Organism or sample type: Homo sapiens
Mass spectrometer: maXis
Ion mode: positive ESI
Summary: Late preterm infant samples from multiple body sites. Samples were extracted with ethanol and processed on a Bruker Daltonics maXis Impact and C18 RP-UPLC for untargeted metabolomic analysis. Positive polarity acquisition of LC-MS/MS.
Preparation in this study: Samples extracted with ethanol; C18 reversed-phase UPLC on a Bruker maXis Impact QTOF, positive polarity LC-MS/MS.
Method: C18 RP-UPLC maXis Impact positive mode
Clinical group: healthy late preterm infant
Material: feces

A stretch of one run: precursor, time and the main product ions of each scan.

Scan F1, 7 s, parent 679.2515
337.1044:522 338.1082:114 365.1366:999 366.1397:223 367.1440:48

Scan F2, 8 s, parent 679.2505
337.1046:502 338.1069:118 365.1359:999 366.1374:191 367.1396:29

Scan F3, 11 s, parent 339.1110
105.0339:345 131.0020:34 149.0588:33 151.0040:35 163.0757:236 167.0233:42 169.0192:44 179.0008:41 337.1063:999

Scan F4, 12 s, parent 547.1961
233.0781:138 337.1051:999 338.1095:218 339.1085:27

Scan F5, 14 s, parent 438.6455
126.0548:139 138.0551:999 161.0299:143 168.0657:258 186.0761:139 187.0447:130 204.0867:204 245.0501:410 263.0613:436 305.0721:171

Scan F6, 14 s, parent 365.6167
126.0556:201 138.0551:999 143.0188:191 144.0658:283 161.0296:259 168.0650:173 187.0458:197 203.0469:172 245.0502:351 263.0619:327

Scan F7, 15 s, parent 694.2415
138.0544:218 168.0653:172 204.0885:377 263.0608:223 305.0713:269 352.0408:999 353.0465:165 365.1044:297 511.1621:367 574.1129:143

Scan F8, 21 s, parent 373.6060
86.0981:89 123.0442:264 136.0760:999 137.0792:113 147.0449:163 149.0594:136 165.0555:748 166.0577:102 182.0813:628 183.0845:85

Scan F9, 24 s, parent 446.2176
86.0970:507 87.1000:52 105.0343:23 132.1022:999 133.1056:63 138.0540:24 149.0596:161 150.0621:21 279.0367:46

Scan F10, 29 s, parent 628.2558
171.1129:153 221.1285:622 249.1239:329 251.1381:301 261.1248:138 279.1342:157 382.1607:999 383.1644:205 394.1606:198 412.1717:307

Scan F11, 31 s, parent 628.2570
143.1182:125 221.1288:629 249.1233:330 251.1392:306 261.1233:130 279.1335:170 382.1616:999 383.1644:192 394.1613:141 412.1718:231

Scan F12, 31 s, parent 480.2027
120.0811:999 121.0841:108 131.0495:28 149.0602:114 166.0863:840 167.0898:74 396.1726:21

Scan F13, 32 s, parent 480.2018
120.0809:999 121.0832:105 131.0501:28 149.0593:147 166.0868:962 167.0897:101

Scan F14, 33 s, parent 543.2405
173.1285:61 201.1225:121 219.1338:157 297.1444:999 298.1482:174 309.1457:93 327.1549:187 337.1049:154 345.1662:155 363.1773:88

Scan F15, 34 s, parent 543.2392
132.1018:68 201.1238:121 219.1340:184 297.1449:999 298.1489:178 309.1464:82 327.1556:203 337.1046:119 345.1653:157 363.1765:122

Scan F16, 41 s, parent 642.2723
149.0598:204 196.1326:145 279.1327:148 283.0923:164 307.1288:153 396.1766:999 397.1801:240 408.1753:300 426.1868:288 462.2082:170

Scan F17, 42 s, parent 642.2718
149.0600:210 279.1369:142 283.0929:176 307.1297:127 319.1283:97 396.1769:999 397.1766:181 408.1772:240 426.1880:320 462.2071:183

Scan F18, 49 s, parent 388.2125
84.0814:357 91.0546:213 129.1031:295 130.0644:150 130.0848:229 147.1118:200 157.0752:119 175.0860:807 203.0813:999 245.0930:884

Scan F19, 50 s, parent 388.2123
84.0821:384 129.1023:312 130.0658:142 130.0862:396 147.0904:97 147.1132:248 157.0745:122 175.0862:693 203.0819:948 245.0915:999

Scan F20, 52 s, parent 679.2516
337.1044:488 338.1088:88 339.1115:23 365.0600:24 365.1354:999 366.1393:227 367.1424:32 391.0872:20

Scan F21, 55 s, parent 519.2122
144.0814:29 146.0597:124 159.0911:44 188.0708:999 189.0745:169 205.0964:245 206.0997:37 337.1050:89

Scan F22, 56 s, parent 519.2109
146.0603:150 159.0925:40 188.0704:999 189.0736:146 205.0964:233 206.1012:51 337.1053:59

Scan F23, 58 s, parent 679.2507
337.0448:35 337.1047:600 338.1073:100 365.1358:999 366.1403:244 367.1421:24

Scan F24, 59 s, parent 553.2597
229.1541:189 230.1378:325 307.1652:999 308.1681:208 337.1762:155 355.1860:249 373.1974:295 392.1916:224 517.2391:291 535.2518:153

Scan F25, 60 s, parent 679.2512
337.1043:500 338.1076:104 365.1365:999 366.1393:243 367.1439:34

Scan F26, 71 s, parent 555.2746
230.1388:225 307.1647:560 309.1812:999 310.1828:182 339.1917:213 355.1870:198 357.2008:167 373.1982:179 375.2113:160 517.2377:218

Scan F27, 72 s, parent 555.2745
150.0912:172 182.1173:153 230.1388:148 231.1696:143 307.1643:384 309.1805:999 310.1841:182 339.1914:243 357.2021:186 375.2114:155

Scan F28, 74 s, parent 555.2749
150.0913:167 182.1177:206 216.1226:135 231.1705:143 307.1647:263 309.1806:999 310.1836:197 339.1920:264 357.2018:191 375.2119:197

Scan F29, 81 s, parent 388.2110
105.0339:105 164.1044:75 194.1165:101 212.1283:138 216.1223:75 230.1377:999 231.1417:79 233.0780:112 307.1657:154 355.1855:199

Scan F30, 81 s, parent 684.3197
196.1342:154 277.1907:395 305.1893:259 307.2018:197 366.1400:166 438.2240:999 439.2250:223 450.2243:207 468.2325:482 469.2373:152

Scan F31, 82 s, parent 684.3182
196.1328:155 277.1902:317 305.1846:188 325.1396:178 366.1374:170 438.2228:999 439.2273:210 450.2244:285 468.2318:458 504.2559:144

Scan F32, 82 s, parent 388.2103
105.0318:136 116.0713:105 150.0893:92 164.1080:95 212.1290:199 216.1212:106 230.1380:999 233.0782:113 307.1661:144 355.1847:267

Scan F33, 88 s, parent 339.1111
105.0342:198 131.0031:121 149.0113:65 163.0752:186 167.0217:44 169.0215:49 215.0230:38 247.0472:67 337.1040:999 339.1069:55

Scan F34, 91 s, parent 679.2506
337.1042:545 338.1072:114 339.1117:21 365.1354:999 366.1382:203 367.1429:35 438.2221:73 468.2324:37

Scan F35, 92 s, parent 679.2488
305.1854:21 337.1051:544 338.1085:92 365.1351:999 366.1386:251 367.1417:27 438.2239:44

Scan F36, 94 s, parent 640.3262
164.1065:171 196.1318:153 230.1399:143 277.1903:559 305.1863:280 307.1998:136 394.2325:999 395.2360:229 406.2338:124 424.2428:348

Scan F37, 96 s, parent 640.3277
196.1345:141 230.1387:112 277.1902:620 281.1490:110 305.1849:237 307.2018:144 394.2319:999 395.2348:260 406.2347:190 424.2446:436

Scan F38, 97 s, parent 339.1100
105.0336:405 139.0405:46 151.0085:60 154.9997:42 163.0761:320 167.0203:59 191.0208:43 215.0234:55 263.0022:61 337.1051:999

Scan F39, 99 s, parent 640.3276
194.1180:127 196.1328:242 230.1376:153 277.1905:532 305.1855:266 394.2325:999 395.2354:217 406.2337:202 424.2426:454 460.2650:132

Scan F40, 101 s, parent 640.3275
196.1328:216 230.1385:166 277.1906:534 305.1848:300 307.2003:149 335.1965:170 394.2320:999 395.2360:250 406.2328:234 424.2430:512

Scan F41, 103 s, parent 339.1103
105.0341:279 110.0716:53 131.0016:44 139.0390:42 149.0134:53 149.0588:49 163.0754:225 169.0168:51 179.0019:44 337.1039:999

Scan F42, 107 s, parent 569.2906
164.1073:129 196.1330:135 230.1382:100 323.1962:999 324.1973:190 337.1037:90 353.2060:135 371.2190:109 389.2273:132 533.2698:77

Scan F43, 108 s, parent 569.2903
164.1068:175 196.1328:180 210.1134:84 230.1389:86 245.1871:116 323.1964:999 324.1996:183 353.2078:175 371.2195:201 389.2253:115

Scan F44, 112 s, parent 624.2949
475.9921:21 477.9873:41 540.0040:104 558.0145:39 622.0268:999

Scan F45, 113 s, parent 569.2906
164.1078:164 196.1330:240 230.1382:140 245.1844:136 323.1959:999 324.1982:186 353.2074:190 371.2170:227 389.2291:163 533.2698:82

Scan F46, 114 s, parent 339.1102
95.0476:46 105.0342:244 130.9990:49 149.0106:86 163.0748:223 197.0115:43 199.0253:49 217.0389:86 235.0459:60 337.1016:999

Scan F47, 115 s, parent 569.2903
164.1063:173 196.1331:252 230.1377:140 245.1850:145 323.1956:999 324.1992:178 353.2060:222 371.2169:254 389.2267:215 533.2687:102

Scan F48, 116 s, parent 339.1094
105.0335:347 149.0124:64 151.0049:56 163.0749:277 169.0171:87 199.0304:65 215.0222:62 217.0404:127 235.0462:112 337.1037:999

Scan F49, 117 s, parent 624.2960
235.1435:22 263.1380:22 475.9918:21 477.9876:39 540.0044:101 558.0137:36 622.0272:999

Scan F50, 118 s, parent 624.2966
235.1436:25 263.1387:25 378.2013:20 393.9685:23 475.9909:25 477.9884:42 540.0043:113 558.0147:40 622.0272:999

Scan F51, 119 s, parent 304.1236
105.0338:72 123.0386:42 137.0589:999 138.0602:98 149.0111:46 153.0709:42 213.0887:55 241.0829:42 247.0869:54 285.0611:87

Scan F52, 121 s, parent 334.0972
105.0335:259 149.0596:999 150.0630:130 215.0229:26

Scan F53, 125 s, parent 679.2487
337.1028:553 338.1049:81 365.1345:999 366.1372:228 367.1387:28

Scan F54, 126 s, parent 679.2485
337.1035:538 338.1073:109 365.1349:999 366.1375:238 367.1405:29 391.0841:21

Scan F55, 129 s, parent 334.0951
105.0334:264 106.0370:21 149.0593:999 150.0624:107 215.0225:31

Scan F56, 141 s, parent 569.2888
164.1064:128 196.1325:206 230.1375:81 245.1853:132 323.1951:999 324.1984:208 353.2062:147 371.2163:181 389.2254:106 533.2687:67

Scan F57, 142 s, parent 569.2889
164.1062:127 196.1320:304 230.1377:92 245.1850:156 323.1949:999 324.1978:204 353.2056:190 371.2158:250 389.2265:159 533.2672:88

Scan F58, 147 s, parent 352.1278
120.0107:658 130.0643:748 159.0912:355 162.0375:251 164.1064:213 174.0355:183 194.1171:157 212.1268:307 217.0423:204 230.1377:999

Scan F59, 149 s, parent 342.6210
95.0472:27 105.0334:999 106.0350:63 107.0488:43 159.0924:39 163.0745:862 164.0776:139 185.0816:41 215.0193:29 230.1370:36

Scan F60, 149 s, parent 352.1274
120.0101:650 130.0642:654 159.0909:403 162.0365:233 164.1069:213 194.1165:177 212.1278:259 217.0415:198 230.1377:999 231.1406:171

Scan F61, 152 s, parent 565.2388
164.1058:136 196.1318:187 230.1373:148 251.1242:999 252.1268:139 323.1946:888 337.1012:162 353.2076:214 371.2158:168 389.2268:185

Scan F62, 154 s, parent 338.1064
105.0313:204 110.0715:157 131.0014:167 149.0098:298 151.0072:222 169.0187:425 215.0213:148 338.1047:999

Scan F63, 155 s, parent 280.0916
92.0490:339 108.0439:565 110.0591:66 122.0705:84 124.0862:999 125.0887:87 156.0105:460 186.0325:133 204.0425:615 213.1124:176

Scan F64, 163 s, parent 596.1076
241.0368:256 279.1219:138 281.1344:489 282.1374:84 283.1138:999 283.1490:404 284.1190:140 284.1554:64 337.1034:664 338.1053:163

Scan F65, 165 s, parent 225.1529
95.0583:100 96.0678:220 105.0330:177 109.0758:135 136.1007:45 179.1539:281 197.0098:87 207.1474:999 208.1506:64 215.0221:62

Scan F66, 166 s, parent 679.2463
337.1023:465 338.1067:117 365.1336:999 366.1369:192 367.1413:47 497.1657:49

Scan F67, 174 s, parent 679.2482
337.1024:511 338.1071:91 339.1100:23 365.1327:999 366.1365:229 367.1387:29 677.2424:32

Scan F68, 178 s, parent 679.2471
337.1024:560 338.1067:144 339.1138:21 365.1335:999 366.1361:252 367.1423:38

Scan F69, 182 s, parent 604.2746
120.0800:135 198.0896:108 230.1160:114 279.1684:155 357.1782:999 358.1816:232 369.1781:74 387.1887:192 405.1988:190 423.2094:130

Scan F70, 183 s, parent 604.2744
120.0800:184 198.0896:116 230.1159:171 279.1681:193 357.1782:999 358.1816:243 369.1778:108 387.1887:241 405.1991:239 423.2096:157

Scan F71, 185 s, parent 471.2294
150.0910:197 182.1174:133 193.0849:134 198.1109:225 210.1111:330 216.1211:999 267.1559:266 336.1437:146 387.1884:518 435.2088:337

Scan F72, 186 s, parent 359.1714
86.0967:82 105.0330:736 163.0735:999 164.0761:98 199.0637:310 201.1219:183 215.0554:166 217.0742:651 233.0672:184 235.0828:928

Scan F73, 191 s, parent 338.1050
105.0317:332 110.0695:867 123.0802:279 132.0797:341 144.0805:789 149.0106:357 156.0767:565 167.0717:302 183.0898:274 338.1048:999

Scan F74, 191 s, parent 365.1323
124.0875:169 156.0109:90 167.0690:220 178.0841:72 181.0504:145 193.0812:83 197.0121:77 204.0407:98 261.1009:69 365.1353:999

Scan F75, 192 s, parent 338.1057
95.0497:191 110.0708:339 126.0531:204 144.0771:257 149.0081:185 160.0755:315 217.0450:189 258.1463:189 277.1930:206 338.1055:999

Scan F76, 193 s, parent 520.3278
89.0591:690 90.0622:37 131.0692:37 133.0848:999 134.0886:79 177.1110:354 219.1003:72 221.1351:62 337.1029:80 503.3026:136

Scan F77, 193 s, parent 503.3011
89.0586:866 90.0611:63 133.0852:999 134.0877:107 177.1096:266 181.0518:54 265.0983:93 265.1357:89 291.1177:97 503.3073:60

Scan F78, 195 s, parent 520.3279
89.0591:314 133.0849:547 156.0794:999 174.0906:457 183.0911:166 201.0982:198 219.1000:834 293.1530:170 342.1765:261 360.1892:314

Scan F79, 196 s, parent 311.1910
98.9742:175 105.0332:508 116.9843:79 149.0587:999 151.0379:116 167.0693:559 216.0509:77 240.0814:169 293.1845:177 311.1920:140

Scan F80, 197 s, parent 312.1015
98.9742:37 105.0326:347 149.0585:999 150.0622:40 151.0376:114 167.0692:196 181.0484:27 240.0823:34 245.0306:35 293.1856:26

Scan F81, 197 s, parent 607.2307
167.0675:56 181.0480:81 267.1542:65 291.1181:97 293.1322:112 307.1496:59 337.1016:103 365.1349:135 366.1379:42 607.2303:999

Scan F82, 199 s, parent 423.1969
152.9940:64 161.0582:91 163.0731:117 167.0683:999 168.0718:165 180.9860:103 181.0451:65 193.0827:122 249.1086:102 423.1906:132

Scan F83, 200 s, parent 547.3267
89.0596:174 133.0842:214 263.0779:121 267.1532:246 285.1277:529 301.0929:252 307.1506:154 319.1035:392 337.1021:999 338.1064:194

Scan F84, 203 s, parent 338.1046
86.0966:160 95.0486:132 105.0321:216 120.0798:999 121.0833:155 149.0584:126 181.0485:207 215.0228:146 223.1004:215 338.1048:362

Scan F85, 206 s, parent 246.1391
79.0542:276 81.0687:246 83.0851:624 91.0545:200 97.1003:999 107.0840:543 125.0949:901 135.0787:190 189.1101:288 227.1259:252

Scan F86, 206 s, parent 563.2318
227.0572:35 245.0676:150 247.0906:83 263.0771:253 301.0924:369 302.0960:48 319.1029:999 320.1069:143 337.1008:34 563.2316:72

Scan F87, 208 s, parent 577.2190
167.0689:31 261.1074:40 263.1241:35 265.1396:59 267.1544:86 307.1490:100 337.1005:205 338.1042:41 365.1327:97 577.2206:999

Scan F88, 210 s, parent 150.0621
77.0383:211 78.0408:24 91.0542:22 95.0486:302 96.0499:31 105.0337:999 106.0377:82

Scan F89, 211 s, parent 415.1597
189.0413:29 209.0468:49 227.0571:253 228.0597:30 245.0672:874 246.0696:95 263.0776:999 264.0810:93 281.0888:66 415.1593:61

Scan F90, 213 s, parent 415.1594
189.0423:38 209.0465:58 227.0567:304 228.0604:26 245.0668:994 246.0714:103 263.0774:999 264.0810:103 281.0896:59 415.1588:72

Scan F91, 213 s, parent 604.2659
227.0565:65 245.0673:271 246.0713:32 263.0775:629 264.0804:63 281.0871:44 415.1599:999 416.1631:205 417.1634:35 433.1702:54

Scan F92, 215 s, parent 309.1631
93.0689:34 95.0488:43 107.0487:34 215.0209:36 245.0645:70 263.0822:53 289.1387:103 291.1516:59 307.1481:999 309.1632:692

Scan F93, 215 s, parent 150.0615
77.0380:185 95.0484:241 96.0536:28 105.0338:999 106.0392:47 150.0621:31

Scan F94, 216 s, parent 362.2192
73.0286:124 89.0588:328 105.0321:990 124.0800:106 133.0841:171 149.0571:89 163.0735:999 164.0781:153 181.0488:97 184.0387:199

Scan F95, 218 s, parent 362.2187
93.0702:51 105.0326:817 163.0737:999 164.0787:78 167.0700:72 219.0720:47 233.0916:94 319.1046:45 345.1760:260 346.1802:84

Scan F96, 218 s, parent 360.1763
86.0991:87 105.0330:725 128.1033:79 163.0734:999 164.0777:148 167.0704:60 241.0929:66 259.0811:52 273.1188:52 345.1727:110

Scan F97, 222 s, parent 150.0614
77.0382:199 95.0483:253 105.0336:999 106.0370:71

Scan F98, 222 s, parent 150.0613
77.0383:223 95.0483:283 96.0513:20 105.0338:999 106.0374:77

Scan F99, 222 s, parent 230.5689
77.0380:72 95.0485:112 105.0327:999 106.0358:88 149.0581:524 150.0611:78 160.9896:109 178.9996:266 197.0098:446 215.0203:641

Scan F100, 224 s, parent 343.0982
105.0326:462 140.0452:135 149.0585:158 153.0527:69 155.0689:62 163.0731:324 181.0477:999 182.0505:61 238.9959:86 283.0230:200

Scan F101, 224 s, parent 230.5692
77.0381:63 95.0482:124 105.0327:999 106.0363:105 149.0580:536 150.0617:84 160.9897:134 178.9997:250 197.0100:481 215.0201:627

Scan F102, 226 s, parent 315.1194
105.0326:352 106.0361:25 149.0581:999 150.0609:100 151.0376:81 211.0720:25 223.0720:21 237.0884:22

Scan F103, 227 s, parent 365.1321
120.0112:286 120.9935:255 151.0376:189 151.9812:323 241.0268:197 246.1129:830 285.0636:289 349.1956:681 363.1756:401 365.1312:999

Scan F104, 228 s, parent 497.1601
151.0374:999 152.0414:105 169.0464:115 185.0776:258 251.1582:59 267.1144:62 295.0783:72 301.0927:113 302.0966:99 495.2516:72

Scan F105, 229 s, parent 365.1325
149.0945:147 167.0687:115 233.1122:132 246.1162:122 251.1225:999 293.1325:154 318.2039:153 349.1917:390 363.1740:252 365.1324:893

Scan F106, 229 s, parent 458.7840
89.0592:590 90.0635:111 102.0667:202 133.0853:999 155.0982:135 177.1113:263 232.0687:127 233.0745:246 251.1614:153 301.0959:138

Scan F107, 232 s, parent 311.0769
92.0486:222 108.0432:381 154.0592:109 155.0667:80 156.0097:388 156.0750:999 173.0562:74 218.0200:76 245.1004:108 311.0771:175

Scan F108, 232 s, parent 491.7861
87.0440:158 89.0593:658 102.0663:112 124.0797:142 133.0848:999 144.0749:149 177.1090:529 281.1722:111 283.1715:115 489.2594:138

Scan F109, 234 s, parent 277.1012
105.0332:64 107.0494:50 116.9845:70 133.0990:60 137.0963:56 211.0707:70 225.0908:47 232.1682:115 237.0881:74 277.1006:999

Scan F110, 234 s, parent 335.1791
105.0321:351 149.0579:709 150.0619:508 215.0218:108 227.1158:125 241.0941:409 255.1101:660 256.1138:119 283.1050:226 335.1792:999

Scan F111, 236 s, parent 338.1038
105.0341:222 125.0938:268 139.0753:251 149.0563:266 179.0041:377 197.0102:323 215.0215:603 335.1773:285 336.1819:629 338.1046:999

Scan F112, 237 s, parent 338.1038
99.0425:262 105.0330:515 137.0903:283 153.0886:329 171.0334:248 197.0084:681 215.0208:542 245.0680:272 336.1888:483 338.1046:999

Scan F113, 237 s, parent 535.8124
89.0590:986 102.0671:143 124.0798:99 133.0841:999 134.0879:108 144.0754:261 166.0872:168 177.1087:463 221.1321:169 337.1046:110

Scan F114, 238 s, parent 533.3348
89.0590:953 124.0800:169 133.0846:999 144.0774:283 155.0972:165 166.0864:280 177.1095:499 305.1289:176 321.1615:172 347.1588:166

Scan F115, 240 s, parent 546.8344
89.0594:78 124.0812:23 133.0842:80 177.1089:48 233.0757:132 335.1774:26 337.1004:999 338.1021:173 339.1063:29

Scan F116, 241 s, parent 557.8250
89.0590:450 102.0674:207 133.0843:999 144.0769:170 149.0596:267 155.0976:191 177.1111:587 259.0835:319 277.0918:378 555.1839:186

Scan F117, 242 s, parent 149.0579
77.0383:264 95.0473:317 105.0042:25 105.0342:999 106.0391:99 149.0572:152

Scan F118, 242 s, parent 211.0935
77.0385:61 95.0480:101 105.0328:999 106.0353:43 149.0581:540 150.0598:50
